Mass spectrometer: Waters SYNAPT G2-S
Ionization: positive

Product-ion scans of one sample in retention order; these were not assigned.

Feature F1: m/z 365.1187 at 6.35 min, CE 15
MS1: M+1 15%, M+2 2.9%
331.2045 / 4
290.1853 / 4
288.1581 / 25
213.9694 / 3
212.0231 / 4
204.0713 / 6
203.0702 / 100
202.2352 / 8
199.0217 / 8
188.0489 / 4
187.8324 / 4
175.0743 / 6
172.8624 / 4
161.0588 / 3
160.0509 / 4
152.1075 / 5
143.0493 / 6
137.0586 / 18
132.0580 / 3
127.0554 / 5
115.0531 / 8
103.8807 / 5

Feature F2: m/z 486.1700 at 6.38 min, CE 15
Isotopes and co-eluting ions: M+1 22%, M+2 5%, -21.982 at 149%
486.1714 / 8
313.1955 / 5
312.1469 / 2
311.1432 / 17
310.1403 / 100
309.2025 / 2

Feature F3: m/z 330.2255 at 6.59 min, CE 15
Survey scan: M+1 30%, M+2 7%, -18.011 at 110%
330.2240 / 100
314.0918 / 23
271.1056 / 15
221.0961 / 14
218.0383 / 19
197.1273 / 25
193.1000 / 32
193.0531 / 14
187.1431 / 18
169.1015 / 14
163.1474 / 14
163.0085 / 21
161.0948 / 14
160.0774 / 15
159.1154 / 17
150.9858 / 17
144.1013 / 19
142.0665 / 14
130.9401 / 60
115.9681 / 14
115.0529 / 19
111.0447 / 16

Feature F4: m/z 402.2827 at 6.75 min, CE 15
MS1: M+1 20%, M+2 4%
402.2836 / 100
399.1783 / 7
385.1862 / 5
373.1063 / 8
370.6925 / 16
349.0176 / 6
336.9349 / 8
306.7486 / 6
227.9620 / 6
201.1657 / 6
181.1589 / 7
173.1287 / 6
171.8172 / 12
163.1485 / 29
163.1379 / 8
160.0948 / 5
159.0527 / 7
145.8449 / 6
125.0465 / 8
121.0994 / 17
107.0847 / 15
100.0088 / 8

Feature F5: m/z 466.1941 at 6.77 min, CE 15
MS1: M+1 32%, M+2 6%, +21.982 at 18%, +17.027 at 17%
466.1914 / 89
451.1689 / 48
407.1739 / 37
393.1495 / 34
389.1460 / 43
325.1293 / 34
301.1253 / 42
298.1216 / 44
293.2117 / 57
293.1692 / 100
291.1212 / 64
289.1371 / 44
285.1229 / 37
284.1250 / 32
248.0314 / 33
239.0175 / 45
223.1020 / 40
197.1061 / 83
187.0003 / 37
161.1299 / 32
157.1009 / 30
148.1196 / 37

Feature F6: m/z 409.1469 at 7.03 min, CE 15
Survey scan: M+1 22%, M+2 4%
409.1429 / 3
377.4277 / 2
368.1494 / 2
368.1414 / 4
367.1377 / 19
367.1302 / 7
273.0512 / 4
237.1451 / 7
221.1207 / 3
221.1157 / 2
210.1232 / 3
210.1179 / 7
209.1164 / 100
208.8685 / 2
205.1235 / 2
193.1211 / 7
153.0538 / 15
147.1189 / 2
139.0388 / 7
139.0352 / 6
135.0432 / 8

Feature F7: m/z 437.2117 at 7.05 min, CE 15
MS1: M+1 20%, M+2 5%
437.2090 / 100
395.1018 / 9
305.3284 / 9
288.1532 / 6
265.1747 / 28
261.1852 / 15
261.1802 / 36
247.1686 / 9
238.0519 / 6
224.1486 / 6
223.1334 / 9
217.0293 / 6
209.1172 / 24
209.1119 / 6
198.9469 / 8
171.9342 / 7
161.1321 / 10
153.0527 / 10
140.9868 / 6
130.0763 / 7
115.0507 / 6
110.1064 / 6

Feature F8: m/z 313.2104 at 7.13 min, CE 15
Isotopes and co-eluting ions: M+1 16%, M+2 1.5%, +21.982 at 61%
299.2364 / 57
293.1403 / 49
270.2235 / 57
257.1888 / 49
255.2114 / 69
225.1552 / 53
219.1800 / 51
211.7507 / 100
210.1284 / 90
205.1201 / 69
198.1009 / 76
196.0820 / 47
193.0943 / 78
160.0827 / 51
154.0262 / 49
150.9131 / 57
147.1182 / 65
131.0862 / 92
130.0492 / 67
129.0190 / 53
116.0595 / 45
109.0978 / 51

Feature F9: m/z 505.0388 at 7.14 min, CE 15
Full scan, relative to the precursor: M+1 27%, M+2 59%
488.2168 / 18
460.2159 / 30
452.2420 / 24
444.8422 / 24
437.2841 / 33
427.2029 / 19
404.4790 / 18
399.1230 / 26
391.1623 / 18
387.2474 / 17
366.6735 / 23
340.1211 / 20
333.1992 / 100
331.1906 / 47
329.2026 / 20
329.1637 / 22
287.2337 / 33
283.1205 / 34
238.1719 / 16
226.9353 / 25
159.1155 / 16
129.9839 / 18

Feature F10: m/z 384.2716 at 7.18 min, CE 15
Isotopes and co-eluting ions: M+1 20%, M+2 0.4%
384.2705 / 100
360.2255 / 18
292.1582 / 30
287.0820 / 18
270.1076 / 13
267.0819 / 15
266.0768 / 14
265.1303 / 14
232.1160 / 12
224.0852 / 14
221.1472 / 16
196.1248 / 25
187.1454 / 28
180.0860 / 13
163.1498 / 44
160.1210 / 16
147.0477 / 13
144.1049 / 39
143.9187 / 12
121.1017 / 65
109.0986 / 18
107.0847 / 26

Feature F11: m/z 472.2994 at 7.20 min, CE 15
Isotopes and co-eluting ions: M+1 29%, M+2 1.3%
439.2210 / 39
401.3974 / 45
401.2328 / 48
396.2607 / 88
353.1952 / 55
281.1188 / 100
279.2304 / 66
259.1987 / 55
233.1382 / 40
193.1763 / 42
167.9884 / 49
149.1325 / 63
146.9773 / 38
145.1030 / 69
123.0066 / 64
122.1037 / 37
121.0627 / 53
119.0841 / 68
117.0728 / 55
117.0684 / 58
116.0302 / 52
105.0700 / 36

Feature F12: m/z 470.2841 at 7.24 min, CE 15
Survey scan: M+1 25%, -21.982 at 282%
470.2830 / 100
467.0420 / 1
461.1035 / 1
455.2999 / 1
452.2681 / 2
447.5461 / 1
397.2592 / 1
395.2542 / 1
394.2650 / 1
367.1380 / 1
332.8168 / 1
320.9006 / 2
305.1444 / 1
294.2104 / 1
293.2110 / 1
280.1711 / 1
277.1945 / 1
245.1019 / 1
214.0332 / 1
213.1637 / 1
174.0448 / 1
148.9902 / 1

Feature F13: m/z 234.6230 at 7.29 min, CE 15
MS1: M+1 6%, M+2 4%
217.1550 / 63
207.0686 / 48
205.1046 / 48
201.0588 / 51
195.1368 / 100
178.0773 / 43
155.8995 / 43
140.1149 / 63
138.0735 / 91
135.0830 / 91
133.9128 / 51
133.9019 / 43
132.9041 / 54
127.0525 / 91
117.0702 / 46

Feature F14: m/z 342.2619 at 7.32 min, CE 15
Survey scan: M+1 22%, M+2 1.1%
342.2605 / 100
337.6710 / 7
298.1657 / 12
297.1655 / 8
284.1912 / 7
250.0608 / 10
247.1123 / 16
239.0596 / 10
231.8307 / 11
205.1637 / 9
188.1311 / 11
187.0533 / 7
185.1124 / 9
183.1757 / 7
175.0481 / 9
170.0698 / 8
145.0827 / 7
121.0982 / 12
119.0503 / 11
109.1002 / 14
108.0462 / 12
103.0556 / 14

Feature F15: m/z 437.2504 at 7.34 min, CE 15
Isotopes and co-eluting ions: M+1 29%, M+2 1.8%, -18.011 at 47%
437.2477 / 52
405.3392 / 70
358.1492 / 62
351.1771 / 44
335.2168 / 44
267.1195 / 96
266.1079 / 56
256.1104 / 68
256.0511 / 78
248.1017 / 48
227.0699 / 44
197.0463 / 64
191.0710 / 60
190.1296 / 52
187.2001 / 46
185.1302 / 58
178.0592 / 70
169.9665 / 100
156.0429 / 72
154.0473 / 68
129.0712 / 48
106.9931 / 46

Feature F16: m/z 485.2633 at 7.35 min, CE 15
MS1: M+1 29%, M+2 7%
428.1872 / 24
426.1907 / 49
404.1507 / 18
345.7194 / 14
312.2024 / 44
309.2413 / 24
309.1790 / 19
291.1632 / 44
277.1095 / 18
271.2026 / 51
258.2005 / 15
251.2026 / 16
235.0704 / 14
181.9938 / 20
177.1258 / 17
173.0295 / 18
162.1128 / 100
135.9923 / 18
131.0452 / 16
127.9762 / 15
103.1410 / 17
102.0930 / 15

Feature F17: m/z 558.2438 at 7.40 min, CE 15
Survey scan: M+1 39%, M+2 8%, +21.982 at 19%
553.9135 / 43
518.2991 / 50
517.2153 / 56
473.3498 / 100
454.4560 / 72
439.2198 / 37
404.0519 / 61
366.3018 / 41
362.7715 / 54
351.1604 / 54
325.1377 / 48
321.1671 / 50
320.1221 / 65
317.0717 / 39
289.2250 / 72
282.9515 / 44
259.1354 / 54
255.1249 / 48
213.1651 / 93
192.1772 / 54
163.0022 / 48
112.9875 / 57

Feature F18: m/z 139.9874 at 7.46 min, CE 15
100.9573 / 100

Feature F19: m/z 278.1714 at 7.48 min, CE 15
264.1956 / 15
262.1829 / 16
252.0868 / 13
236.1490 / 26
235.1638 / 12
222.1386 / 30
202.0486 / 17
201.0469 / 100
198.0672 / 14
196.8878 / 16
185.1339 / 14
184.1235 / 18
173.0469 / 34
172.0885 / 12
167.9946 / 13
160.9755 / 27
159.1165 / 27
149.9073 / 13
134.0935 / 39
129.0737 / 15
129.0687 / 18
109.1025 / 23

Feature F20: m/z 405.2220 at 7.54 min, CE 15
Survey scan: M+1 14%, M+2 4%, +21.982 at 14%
405.2212 / 100
388.2162 / 8
387.2065 / 20
347.1758 / 6
329.0999 / 8
328.1013 / 8
327.2307 / 6
303.1162 / 17
287.9882 / 7
270.0838 / 7
268.2405 / 6
263.0929 / 5
236.0199 / 7
223.9198 / 5
209.8233 / 7
198.8754 / 4
189.1251 / 5
176.9891 / 6
176.1175 / 9
166.0022 / 4
135.0809 / 7
123.0820 / 11

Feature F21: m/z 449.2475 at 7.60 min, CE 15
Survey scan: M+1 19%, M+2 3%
449.2465 / 100
435.0116 / 7
432.2344 / 4
431.2409 / 25
431.2320 / 24
406.2879 / 8
392.2398 / 4
371.9596 / 14
307.2026 / 4
307.1256 / 8
295.0854 / 5
283.9524 / 6
281.1713 / 6
264.1418 / 5
253.0609 / 10
243.9291 / 5
209.0818 / 13
201.1239 / 7
185.0439 / 5
185.0381 / 6
156.0860 / 5
153.0699 / 9

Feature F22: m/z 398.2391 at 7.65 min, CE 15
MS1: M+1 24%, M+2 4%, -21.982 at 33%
398.2393 / 100

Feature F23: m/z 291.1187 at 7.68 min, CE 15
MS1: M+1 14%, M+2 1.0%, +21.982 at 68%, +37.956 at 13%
283.9929 / 36
273.0634 / 27
254.1274 / 34
249.0274 / 36
246.1810 / 39
233.0704 / 27
229.9202 / 30
220.2529 / 25
219.9691 / 38
214.8294 / 50
209.1370 / 100
193.1091 / 34
189.1277 / 28
172.1254 / 38
153.0714 / 39
142.0632 / 71
139.0567 / 41
131.0377 / 41
128.0598 / 27
115.0407 / 41

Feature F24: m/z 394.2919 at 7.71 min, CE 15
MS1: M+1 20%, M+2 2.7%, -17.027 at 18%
374.0428 / 69
357.6902 / 56
348.1162 / 51
338.2677 / 100
311.0142 / 56
309.1425 / 91
294.1853 / 93
281.1164 / 91
280.8922 / 53
278.8972 / 47
266.8644 / 71
221.9574 / 56
194.1497 / 49
185.8120 / 58
183.1198 / 78
175.0768 / 82
163.1124 / 71
137.0569 / 51
136.0280 / 53
121.1037 / 93
107.0858 / 71
105.0697 / 78

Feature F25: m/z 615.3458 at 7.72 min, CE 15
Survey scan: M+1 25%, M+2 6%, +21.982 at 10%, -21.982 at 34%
615.3453 / 100
600.6502 / 22
533.2531 / 26
510.1619 / 32
510.0161 / 25
498.9688 / 25
498.0131 / 22
487.2149 / 21
467.2717 / 37
444.2909 / 27
439.3204 / 31
436.6867 / 49
426.7052 / 28
420.9531 / 21
417.4514 / 28
411.1626 / 33
390.1173 / 47
345.6573 / 26
321.2729 / 28
180.0132 / 26
171.9658 / 26
116.8417 / 31

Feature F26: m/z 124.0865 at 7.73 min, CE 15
115.8387 / 75
104.9334 / 100

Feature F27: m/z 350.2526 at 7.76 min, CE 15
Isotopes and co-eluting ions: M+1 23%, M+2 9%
350.2487 / 18
305.2061 / 14
266.8582 / 16
260.0778 / 17
244.0435 / 16
238.8585 / 13
237.8180 / 14
227.1045 / 23
196.9617 / 14
189.0868 / 37
171.0444 / 13
151.0761 / 18
149.0246 / 24
145.0631 / 27
144.0927 / 29
143.0853 / 35
135.0852 / 78
131.0538 / 36
117.0900 / 14
115.0941 / 100

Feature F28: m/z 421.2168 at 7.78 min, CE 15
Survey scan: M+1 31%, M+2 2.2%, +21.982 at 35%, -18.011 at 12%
417.4803 / 51
411.7417 / 69
399.3021 / 51
397.3592 / 66
396.9969 / 84
381.7632 / 90
374.6683 / 69
367.1615 / 50
358.9351 / 47
353.8480 / 46
350.1773 / 46
329.2766 / 70
323.7900 / 83
314.9306 / 64
276.8294 / 81
267.3339 / 51
214.7780 / 100
206.8556 / 47
142.0033 / 66
121.0797 / 59
114.8606 / 64
104.8493 / 73

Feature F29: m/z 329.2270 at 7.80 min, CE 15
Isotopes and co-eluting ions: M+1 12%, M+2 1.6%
329.2232 / 48
285.1924 / 32
283.1278 / 25
260.1271 / 45
259.0974 / 22
232.8255 / 28
225.0964 / 49
212.1469 / 36
201.8610 / 28
186.1575 / 100
183.1180 / 24
183.0634 / 29
180.1006 / 30
175.0906 / 41
150.1862 / 34
149.0447 / 36
147.0672 / 22
146.0587 / 26
133.0659 / 25
131.0861 / 82
130.0439 / 37
116.9453 / 37

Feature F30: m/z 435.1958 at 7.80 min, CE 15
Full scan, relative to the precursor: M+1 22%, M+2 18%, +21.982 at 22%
408.7389 / 33
353.3631 / 51
337.2291 / 44
335.1982 / 67
313.7565 / 69
304.1342 / 49
300.8745 / 31
273.1808 / 100
267.8108 / 49
251.0466 / 42
250.8527 / 33
200.8628 / 42
188.0509 / 33
176.9767 / 36
162.0371 / 51
158.0416 / 36
124.0777 / 42
121.0334 / 51
119.0844 / 78
110.9727 / 42

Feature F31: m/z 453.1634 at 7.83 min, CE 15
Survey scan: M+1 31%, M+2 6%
453.1631 / 100
449.4923 / 20
447.9769 / 13
440.7097 / 22
423.7163 / 17
418.7293 / 13
413.2662 / 29
390.3075 / 13
381.4204 / 15
356.6959 / 13
332.8172 / 15
286.1957 / 14
281.1478 / 84
277.1600 / 18
260.8358 / 14
193.9850 / 17
193.1666 / 17
191.1412 / 23
175.0133 / 14
156.1776 / 15
141.0688 / 14
124.0556 / 13

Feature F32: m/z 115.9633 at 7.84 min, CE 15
114.7202 / 100

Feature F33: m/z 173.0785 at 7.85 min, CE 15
147.0788 / 68
144.0792 / 57
143.0599 / 100
141.0693 / 54
133.0663 / 42
133.0612 / 68
130.1009 / 82
121.1011 / 79
105.0410 / 79

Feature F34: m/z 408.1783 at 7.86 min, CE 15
392.2458 / 49
365.8831 / 57
359.1960 / 85
356.6656 / 53
352.1055 / 32
339.7333 / 74
328.2913 / 34
318.2398 / 60
318.2095 / 60
287.1606 / 40
274.8909 / 36
251.0856 / 40
250.0675 / 60
204.8291 / 45
202.0889 / 43
195.0254 / 51
188.9477 / 57
186.0903 / 100
184.8889 / 40
133.1034 / 30
123.0799 / 36
110.0989 / 34

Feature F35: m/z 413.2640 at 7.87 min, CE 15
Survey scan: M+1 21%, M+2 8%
371.2242 / 83
341.1737 / 57
327.0608 / 37
309.2368 / 80
301.1419 / 43
298.9742 / 100
297.2350 / 30
296.9053 / 41
295.1907 / 59
288.1975 / 39
268.1725 / 46
245.1198 / 41
211.1469 / 30
209.0956 / 70
206.8846 / 35
189.0172 / 33
178.1390 / 37
143.0837 / 41
119.0844 / 43
114.0937 / 39

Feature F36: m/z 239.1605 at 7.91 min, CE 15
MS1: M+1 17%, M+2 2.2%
225.0682 / 77
188.0708 / 40
183.0663 / 38
169.9870 / 67
161.9935 / 45
160.9924 / 40
160.0495 / 47
155.0869 / 67
153.1054 / 100
149.9611 / 60
115.0550 / 70

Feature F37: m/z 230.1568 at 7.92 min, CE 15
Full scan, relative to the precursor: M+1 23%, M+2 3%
215.0984 / 90
212.1104 / 100
132.0574 / 78

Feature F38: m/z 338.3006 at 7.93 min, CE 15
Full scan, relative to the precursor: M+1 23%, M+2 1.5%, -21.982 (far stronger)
320.2275 / 84
315.1317 / 51
299.1691 / 41
299.1587 / 51
268.0758 / 59
263.8255 / 70
255.1285 / 51
247.0817 / 38
203.1622 / 54
171.1143 / 100
163.0226 / 70
133.0644 / 73
124.0800 / 59
105.0659 / 81

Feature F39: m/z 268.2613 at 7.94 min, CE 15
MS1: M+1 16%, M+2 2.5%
268.2618 / 100
260.0848 / 17
226.0442 / 26
214.1568 / 21
192.0091 / 17
190.1070 / 32
182.0811 / 21

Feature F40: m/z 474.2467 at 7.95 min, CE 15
456.3206 / 31
411.0155 / 34
401.1629 / 19
367.2640 / 32
338.7943 / 19
332.8415 / 26
309.9100 / 38
300.2781 / 26
288.9495 / 23
263.9512 / 31
263.8245 / 22
239.2385 / 24
228.1009 / 100
228.0316 / 42
202.9960 / 20
200.8571 / 30
189.9788 / 31
182.8918 / 23
159.1150 / 22
135.0037 / 35
125.0208 / 38
113.0596 / 23

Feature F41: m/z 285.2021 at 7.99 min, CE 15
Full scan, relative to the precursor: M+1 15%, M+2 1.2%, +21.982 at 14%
285.2038 / 36
262.2004 / 41
250.1058 / 27
241.1679 / 43
240.2368 / 39
240.2300 / 70
227.2032 / 77
213.0742 / 46
209.1347 / 27
206.1258 / 55
198.1262 / 36
192.8728 / 29
189.1280 / 36
185.1348 / 54
170.1096 / 88
170.1025 / 48
161.1037 / 27
131.0877 / 77
106.0860 / 100

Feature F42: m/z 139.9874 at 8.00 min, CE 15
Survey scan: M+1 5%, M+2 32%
123.0923 / 75
121.0747 / 48
101.3655 / 29
100.9555 / 100

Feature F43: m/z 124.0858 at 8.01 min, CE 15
124.0871 / 100
109.0513 / 63
100.1994 / 42

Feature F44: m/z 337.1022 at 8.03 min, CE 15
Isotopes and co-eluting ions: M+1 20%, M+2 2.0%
337.1038 / 100
333.7027 / 12
329.3691 / 8
315.0392 / 9
312.9403 / 8
301.8640 / 15
301.0174 / 6
292.9012 / 16
218.8527 / 6
189.9454 / 8
187.8138 / 14
178.1496 / 7
170.8030 / 7
170.0212 / 6
165.0932 / 8
161.1148 / 8
156.9569 / 7
155.2004 / 10
147.8926 / 10
142.9346 / 8
127.9494 / 7
103.9626 / 9

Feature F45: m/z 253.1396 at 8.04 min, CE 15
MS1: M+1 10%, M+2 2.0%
224.9426 / 40
218.0211 / 42
209.1146 / 30
208.1118 / 47
194.1068 / 40
189.0733 / 72
175.0219 / 40
172.8777 / 57
159.1163 / 70
153.0658 / 100
143.0876 / 43
142.0761 / 40
135.9094 / 30
122.8656 / 77
117.0655 / 32
115.8384 / 87
114.9591 / 25
110.0604 / 32
107.0868 / 38

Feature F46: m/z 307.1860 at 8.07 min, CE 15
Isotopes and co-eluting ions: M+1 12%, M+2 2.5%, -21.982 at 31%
283.2419 / 58
281.2225 / 31
266.8848 / 40
227.8823 / 100
179.1037 / 31
174.8975 / 31
170.1516 / 33
165.0713 / 44
156.1754 / 33
154.1557 / 31
147.0821 / 69
132.0893 / 46
112.0362 / 31

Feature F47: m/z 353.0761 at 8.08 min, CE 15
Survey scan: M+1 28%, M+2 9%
279.1080 / 50
269.2220 / 55
265.1030 / 100
205.0137 / 77
187.1458 / 83
169.0864 / 45
167.1339 / 67
159.1173 / 58
157.0603 / 50
149.1302 / 64
143.0834 / 45
131.0852 / 65
121.1012 / 58
121.0817 / 48
121.0627 / 62
119.0855 / 82
107.0860 / 48
105.0689 / 55

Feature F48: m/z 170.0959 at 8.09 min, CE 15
170.0979 / 22
153.0625 / 53
132.0573 / 100
117.0674 / 79
109.0752 / 100

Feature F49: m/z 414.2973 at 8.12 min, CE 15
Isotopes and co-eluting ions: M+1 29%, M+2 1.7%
397.2284 / 32
396.2216 / 100
387.3033 / 41
381.1391 / 32
379.8045 / 55
364.1879 / 43
362.2229 / 30
348.8991 / 51
339.2410 / 43
336.2043 / 32
332.1913 / 59
321.1825 / 30
284.0361 / 29
255.2324 / 71
245.1691 / 48
213.9716 / 32
177.1219 / 28
177.0224 / 43
152.0159 / 30
147.0794 / 42
145.1009 / 35
137.0956 / 32

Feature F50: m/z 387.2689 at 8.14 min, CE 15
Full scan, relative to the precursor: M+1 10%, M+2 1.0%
352.2726 / 15
347.1051 / 16
337.6627 / 27
316.3188 / 31
299.3189 / 27
283.1279 / 30
271.0441 / 26
270.2518 / 23
269.2507 / 23
269.2432 / 69
262.1261 / 25
255.2269 / 25
232.8382 / 37
208.0402 / 100
195.8899 / 20
172.1227 / 15
170.9292 / 19
168.0896 / 40
159.1147 / 17
149.0263 / 52
149.0208 / 24

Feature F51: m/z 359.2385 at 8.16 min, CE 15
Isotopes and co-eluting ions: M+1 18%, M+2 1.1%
359.2390 / 100
348.9972 / 4
348.3403 / 4
334.7372 / 3
331.1565 / 2
325.6670 / 3
324.7882 / 4
323.2361 / 2
318.2791 / 3
316.0868 / 4
308.1838 / 3
291.6902 / 3
288.2514 / 3
253.0621 / 6
248.1988 / 3
219.9388 / 3
191.1502 / 2
183.8506 / 2
181.0328 / 2
173.2184 / 3
154.0523 / 2
134.1783 / 3

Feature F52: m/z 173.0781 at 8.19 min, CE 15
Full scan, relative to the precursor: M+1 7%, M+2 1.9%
143.5821 / 100
130.0637 / 69
129.0521 / 52
123.0804 / 90

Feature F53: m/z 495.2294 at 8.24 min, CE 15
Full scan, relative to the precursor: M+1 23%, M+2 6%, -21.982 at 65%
495.2289 / 100
462.8401 / 5
458.7312 / 6
438.8029 / 6
438.7139 / 5
386.1086 / 6
379.6896 / 5
367.1919 / 5
361.2485 / 5
360.6921 / 6
350.0407 / 6
348.3652 / 7
313.1147 / 5
274.9155 / 7
265.1899 / 5
256.9729 / 7
236.8277 / 6
224.2782 / 5
191.8747 / 7
133.8344 / 7
125.0019 / 6
121.1547 / 5

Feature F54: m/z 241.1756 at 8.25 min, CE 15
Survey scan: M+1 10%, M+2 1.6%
234.9401 / 39
213.1508 / 100
200.0906 / 39
173.0754 / 47
162.9645 / 37
157.0855 / 49
153.0875 / 49
122.9746 / 55

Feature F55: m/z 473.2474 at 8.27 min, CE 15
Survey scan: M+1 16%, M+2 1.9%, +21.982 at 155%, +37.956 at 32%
454.3090 / 51
433.1488 / 67
429.1328 / 74
401.0926 / 59
399.8288 / 49
397.3941 / 77
389.1119 / 67
369.0757 / 51
339.1554 / 49
330.2046 / 36
311.7455 / 54
224.1434 / 49
214.9382 / 46
201.8629 / 100
200.1425 / 46
197.0501 / 51
185.8892 / 62
161.0949 / 59
132.0861 / 51
105.0687 / 97

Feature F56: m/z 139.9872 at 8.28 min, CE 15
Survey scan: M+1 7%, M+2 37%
112.0382 / 100
107.0033 / 70
100.9533 / 90

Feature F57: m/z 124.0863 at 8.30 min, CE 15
124.0848 / 62
121.1301 / 100
117.8966 / 81
116.9178 / 58
112.9475 / 73
112.1284 / 54
104.9816 / 85

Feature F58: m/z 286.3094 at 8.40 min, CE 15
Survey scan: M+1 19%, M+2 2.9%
284.3324 / 42
243.2374 / 56
218.1059 / 94
200.1157 / 58
175.1483 / 33
167.0347 / 31
159.0887 / 40
158.0996 / 100
153.0726 / 29
134.8895 / 33
134.0975 / 73
130.0656 / 40
124.0060 / 52
111.0663 / 29
108.0821 / 87
104.0578 / 40

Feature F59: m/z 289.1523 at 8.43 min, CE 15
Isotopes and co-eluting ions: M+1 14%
276.7542 / 62
270.7747 / 60
269.0499 / 55
266.3087 / 87
261.8927 / 68
244.7769 / 58
242.8598 / 85
234.9139 / 74
226.0072 / 83
224.1802 / 60
224.1278 / 91
221.7977 / 53
218.0542 / 55
203.8069 / 100
196.1585 / 57
158.2078 / 53
155.0869 / 62
148.0863 / 85
131.0693 / 53
131.0177 / 58
122.0627 / 56
100.0252 / 62

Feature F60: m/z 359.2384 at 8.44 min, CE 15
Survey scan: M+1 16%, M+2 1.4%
359.2408 / 100
353.2168 / 7
342.8132 / 12
313.2612 / 13
311.7290 / 20
293.3011 / 21
284.3537 / 7
268.9334 / 5
217.2379 / 6
202.9440 / 6
164.9250 / 11
